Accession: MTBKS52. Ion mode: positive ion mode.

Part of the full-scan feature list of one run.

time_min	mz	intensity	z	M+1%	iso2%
0.11	128.953	4.4e1	-	-	-
0.16	186.958	3.5e1	-	-	-
0.17	130.965	4.2e1	-	-	-
0.17	118.945	2.1e1	-	-	-
0.17	135.947	1.9e1	-	-	-
0.23	145.930	3.1e1	-	-	-
0.25	128.951	4.4e1	-	-	-
0.29	186.955	3.7e1	-	-	-
0.33	145.933	2.6e1	-	-	-
0.36	143.960	2.2e1	-	-	-
0.44	186.958	2.1e1	-	-	-
0.47	117.935	2.5e1	-	-	-
0.47	143.958	2.3e1	-	-	-
0.50	130.967	5.2e1	-	-	-
0.52	186.955	2.9e1	-	-	-
0.55	143.959	2.4e1	-	-	-
0.59	117.937	3.1e1	-	-	-
0.62	158.961	7.3e1	-	-	-
0.62	113.962	4.6e1	-	-	-
0.63	130.965	3.4e1	-	-	-
0.63	113.966	4.5e1	-	-	-
0.64	186.958	2.1e1	-	-	-
0.65	145.933	3.3e1	-	-	-
0.68	146.165	4.8e1	-	-	-
0.70	243.015	5.1e1	-	-	-
0.70	699.868	3.0e1	-	-	-
0.70	105.005	2.9e1	-	-	-
0.70	985.794	2.8e1	-	-	-
0.71	450.899	8.7e1	-	-	-
0.71	614.878	8.2e1	-	-	-
0.71	110.263	8.0e1	-	-	-
0.71	100.025	6.4e1	-	-	-
0.71	756.845	6.2e1	1	73	-
0.71	870.824	6.2e1	-	-	-
0.71	255.941	5.7e1	-	-	-
0.71	444.837	5.5e1	-	-	-
0.71	110.309	5.2e1	-	-	-
0.71	242.001	5.1e1	-	-	-
0.71	682.830	5.0e1	-	-	-
0.71	868.837	4.7e1	-	-	-
0.71	297.945	4.1e1	-	-	-
0.71	870.316	3.1e1	-	-	-
0.71	227.987	3.0e1	-	-	-
0.71	842.838	2.4e1	-	-	-
0.71	984.787	2.4e1	-	-	-
0.71	117.946	2.0e1	-	-	-
0.71	929.796	1.7e1	-	-	-
0.72	452.900	8.5e1	-	-	-
0.72	226.987	6.8e1	-	-	-
0.72	583.891	6.8e1	-	-	-
0.72	582.892	6.6e1	-	-	-
0.72	645.855	5.2e1	-	-	-
0.72	263.934	5.0e1	-	-	-
0.72	441.881	4.4e1	-	-	-
0.72	115.988	4.4e1	-	-	-
0.72	116.986	4.2e1	-	-	-
0.72	724.857	3.9e1	-	-	-
0.72	152.038	3.6e1	-	-	-
0.72	222.912	3.5e1	-	-	-
0.72	681.822	3.2e1	-	-	-
0.72	482.857	3.2e1	-	-	-
0.72	443.873	3.2e1	-	-	-
0.72	265.928	3.0e1	-	-	-
0.72	840.840	3.0e1	-	-	-
0.72	872.801	2.9e1	-	-	-
0.72	675.827	2.8e1	-	-	-
0.72	786.805	2.7e1	-	-	-
0.72	569.840	2.6e1	-	-	-
0.72	484.849	2.4e1	-	-	-
0.72	186.961	2.2e1	-	-	-
0.72	910.821	2.2e1	-	-	-
0.72	540.873	1.9e1	-	-	-
0.73	231.926	7.6e1	-	-	-
0.73	499.898	5.7e1	-	-	-
0.73	112.967	5.2e1	-	-	-
0.73	298.943	4.9e1	-	-	-
0.73	753.851	4.3e1	-	-	-
0.73	132.999	4.2e1	-	-	-
0.73	387.903	3.6e1	-	-	-
0.73	483.845	2.6e1	-	-	-
0.73	554.885	1.6e1	-	-	-
0.74	214.916	6.3e1	-	-	-
0.74	256.939	2.7e1	-	-	-
0.78	190.911	8.3e1	-	-	-
0.84	495.833	3.5e1	-	-	-
0.84	546.730	3.3e1	-	-	-
0.85	131.052	7.3e1	-	-	-
0.85	600.827	4.4e1	-	-	-
0.85	149.064	8.1e1	-	-	-
0.85	298.990	4.4e1	-	-	-
0.86	203.053	6.2e1	-	-	-
0.86	285.009	3.2e1	-	-	-
0.87	127.040	6.8e1	-	-	-
0.87	291.009	3.2e1	-	-	-
0.88	221.027	5.0e1	-	-	-
0.89	564.213	8.2e1	-	-	-
0.91	432.168	4.8e1	-	-	-
0.92	109.027	4.7e1	-	-	-
0.92	133.060	4.5e1	-	-	-
0.92	115.039	4.1e1	-	-	-
